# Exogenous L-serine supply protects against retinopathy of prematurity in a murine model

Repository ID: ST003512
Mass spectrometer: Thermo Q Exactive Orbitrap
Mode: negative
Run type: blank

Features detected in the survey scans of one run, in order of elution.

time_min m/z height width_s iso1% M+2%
9.32 321.0999 5.1e3 33 - -
9.34 197.0205 7.1e3 5 - -
9.34 337.1830 6.0e3 52 - -
9.37 189.0768 2.2e4 6 - -
9.37 95.9747 1.8e4 10 - -
9.37 172.9973 1.2e4 30 - -
9.37 154.9805 7.1e3 22 - -
9.37 277.1432 6.3e3 50 - -
9.37 104.0240 5.5e3 6 - -
9.37 88.4883 5.2e3 46 - -
9.39 84.9499 6.1e3 23 - -
9.39 191.1062 5.1e3 8 - -
9.41 172.9147 1.3e4 36 - -
9.41 294.7639 1.2e4 29 - -
9.41 294.8868 1.2e4 36 - -
9.41 337.9048 7.9e3 33 - -
9.41 296.7617 7.6e3 35 - -
9.41 295.7687 5.6e3 30 - -
9.43 121.0280 2.2e4 50 - -
9.43 154.9106 7.1e3 73 - -
9.43 249.0164 5.7e3 58 - -
9.43 283.8001 5.6e3 24 - -
9.46 94.9963 2.2e4 25 - -
9.46 136.8617 1.1e4 12 - -
9.46 172.9985 9.4e3 19 - -
9.46 72.9918 6.9e3 32 - -
9.48 341.2051 5.8e3 47 - -
9.50 116.0240 3.3e4 22 - -
9.50 106.0592 2.8e4 10 - -
9.50 161.0818 2.4e4 34 - -
9.50 173.0454 2.4e4 18 - -
9.50 117.0192 2.3e4 8 - -
9.50 160.0613 2.2e4 23 - -
9.50 119.0236 2.0e4 18 - -
9.50 169.0504 1.3e4 36 - -
9.50 139.0497 1.3e4 8 - -
9.50 110.0427 1.3e4 34 - -
9.50 127.0498 1.2e4 34 - -
9.50 187.0803 9.4e3 18 - -
9.50 213.0768 9.0e3 32 - -
9.50 104.0240 8.6e3 39 - -
9.50 215.0673 8.4e3 12 - -
9.50 185.0454 8.0e3 40 - -
9.50 181.0504 8.0e3 21 - -
9.50 219.0873 7.6e3 38 - -
9.50 181.0716 6.8e3 19 - -
9.50 227.0672 6.7e3 8 - -
9.50 141.0192 6.6e3 17 - -
9.50 84.0271 6.4e3 11 - -
9.50 192.0876 6.1e3 32 - -
9.50 69.9167 5.1e3 22 - -
9.53 160.0501 3.2e4 34 - -
9.53 216.0877 3.1e4 37 - -
9.53 146.0708 2.9e4 38 - -
9.53 184.0614 2.9e4 34 - -
9.53 156.0552 2.4e4 23 - -
9.53 200.0927 2.3e4 34 - -
9.53 183.0661 2.3e4 22 - -
9.53 188.0563 2.1e4 34 - -
9.53 89.0132 2.1e4 34 - -
9.53 196.0613 2.0e4 22 - -
9.53 228.0877 2.0e4 34 - -
9.53 174.0770 1.8e4 22 - -
9.53 191.0924 1.8e4 36 - -
9.53 97.0394 1.7e4 33 - -
9.53 243.0986 1.7e4 36 - -
9.53 164.0814 1.6e4 23 - -
9.53 143.0347 1.4e4 7 - -
9.53 229.0829 1.4e4 37 - -
9.53 193.0716 1.3e4 17 - -
9.53 155.0348 1.3e4 22 - -
9.53 148.0613 1.3e4 23 - -
9.53 239.1037 1.3e4 22 - -
9.53 195.9674 1.2e4 10 - -
9.53 199.0611 1.2e4 36 - -
9.53 178.0607 1.1e4 34 - -
9.53 187.0722 1.1e4 52 - -
9.53 117.0444 9.9e3 37 - -
9.53 226.0721 9.6e3 36 - -
9.53 197.0566 7.9e3 38 - -
9.53 251.1038 7.3e3 37 - -
9.53 217.0829 7.2e3 30 - -
9.53 141.0655 7.2e3 33 - -
9.53 246.0983 6.4e3 30 - -
9.53 116.8985 6.3e3 11 - -
9.53 168.0763 5.9e3 39 - -
9.53 191.0182 5.9e3 32 - -
9.53 180.9900 5.7e3 41 - -
9.53 156.9391 5.6e3 38 - -
9.53 78.3840 5.4e3 29 - -
9.53 175.9528 5.1e3 46 - -
9.55 78.3846 7.6e3 37 - -
9.57 210.0771 2.4e4 34 - -
9.57 106.0197 2.3e4 22 - -
9.57 203.0924 1.7e4 22 - -
9.57 84.7070 7.4e3 29 - -
9.57 76.9564 6.5e3 44 - -
9.60 202.0720 3.3e4 34 - -
9.60 173.0818 2.9e4 34 - -
9.60 146.0345 2.2e4 34 - -
